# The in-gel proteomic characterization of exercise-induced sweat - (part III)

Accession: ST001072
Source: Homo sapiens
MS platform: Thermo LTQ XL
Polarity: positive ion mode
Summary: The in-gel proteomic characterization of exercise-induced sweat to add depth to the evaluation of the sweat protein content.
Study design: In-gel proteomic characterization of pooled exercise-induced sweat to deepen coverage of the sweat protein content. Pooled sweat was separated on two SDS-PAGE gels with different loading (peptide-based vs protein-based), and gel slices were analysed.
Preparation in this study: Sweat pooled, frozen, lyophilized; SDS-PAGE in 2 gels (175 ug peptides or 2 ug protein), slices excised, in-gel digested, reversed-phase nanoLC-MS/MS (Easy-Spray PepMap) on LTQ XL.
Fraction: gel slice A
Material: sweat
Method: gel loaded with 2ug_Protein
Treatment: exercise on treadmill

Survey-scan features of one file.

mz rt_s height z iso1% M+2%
1100.782 734 2.0e4 - - -
746.886 734 1.9e4 - - -
963.821 734 1.5e4 - - -
1118.787 734 1.4e4 - - -
661.879 734 1.3e4 - - -
616.879 734 1.1e4 - - -
964.904 734 1.1e4 - - -
1116.763 734 1.0e4 - - -
1354.717 734 9.6e3 - - -
955.824 734 8.8e3 - - -
688.816 734 7.9e3 - - -
937.818 734 7.9e3 - - -
1000.824 734 7.8e3 - - -
620.848 734 7.2e3 - - -
679.884 734 6.9e3 - - -
852.811 741 3.1e4 - - -
988.784 741 2.6e4 - - -
428.917 741 2.4e4 - - -
576.886 741 2.3e4 - - -
568.871 741 2.0e4 - - -
970.878 741 1.4e4 - - -
749.835 741 1.4e4 - - -
480.903 741 1.3e4 - - -
782.803 741 1.3e4 - - -
860.809 741 1.2e4 - - -
983.829 741 1.1e4 - - -
750.812 741 1.0e4 - - -
710.820 741 1.0e4 - - -
494.869 741 9.1e3 - - -
931.828 741 8.7e3 - - -
1338.754 741 8.6e3 - - -
980.867 741 8.1e3 - - -
997.779 741 7.5e3 - - -
732.805 741 6.6e3 - - -
614.840 749 2.2e4 - - -
985.821 749 2.0e4 - - -
1068.799 749 1.7e4 - - -
638.861 749 1.5e4 - - -
1224.745 749 1.3e4 - - -
524.900 749 1.3e4 - - -
1113.787 749 1.3e4 - - -
421.002 749 1.3e4 - - -
960.832 749 1.3e4 - - -
934.805 749 1.3e4 - - -
866.782 749 1.3e4 - - -
836.850 749 1.2e4 - - -
1242.769 749 8.5e3 - - -
422.907 749 7.1e3 - - -
684.838 756 3.6e4 - - -
722.851 756 2.8e4 - - -
724.831 756 2.0e4 - - -
1082.770 756 1.8e4 - - -
814.794 756 1.8e4 - - -
602.845 756 1.6e4 - - -
866.848 756 1.4e4 - - -
960.782 756 1.3e4 - - -
1002.761 756 1.3e4 - - -
718.817 756 1.2e4 - - -
1102.772 756 1.2e4 - - -
975.745 756 8.3e3 - - -
530.857 756 7.3e3 - - -
1236.753 763 1.7e4 1 43 64
756.826 763 1.5e4 - - -
986.787 763 1.5e4 - - -
972.817 763 1.2e4 - - -
552.935 763 1.1e4 - - -
950.767 763 9.4e3 - - -
844.865 763 9.0e3 - - -
956.787 763 8.3e3 - - -
706.843 763 7.4e3 - - -
962.779 771 2.0e4 - - -
846.795 771 1.7e4 - - -
812.822 771 1.7e4 - - -
577.898 771 1.7e4 - - -
720.852 771 1.4e4 - - -
830.827 771 1.1e4 - - -
836.875 771 1.1e4 - - -
966.800 771 1.0e4 - - -
841.834 771 9.2e3 - - -
664.854 771 9.1e3 - - -
642.870 771 9.0e3 - - -
721.888 771 6.2e3 - - -
832.821 778 3.9e4 - - -
716.835 778 2.7e4 - - -
968.796 778 2.1e4 - - -
932.827 778 1.9e4 - - -
464.889 778 1.8e4 - - -
540.870 778 1.7e4 - - -
800.827 778 1.5e4 - - -
590.851 778 1.5e4 - - -
698.828 778 1.4e4 - - -
982.774 778 1.2e4 - - -
794.813 778 1.1e4 - - -
1098.752 778 1.0e4 - - -
774.836 778 7.3e3 - - -
492.885 778 4.7e3 - - -
580.864 785 2.1e4 - - -
708.839 785 2.0e4 - - -
927.877 785 2.0e4 - - -
713.872 785 1.6e4 - - -
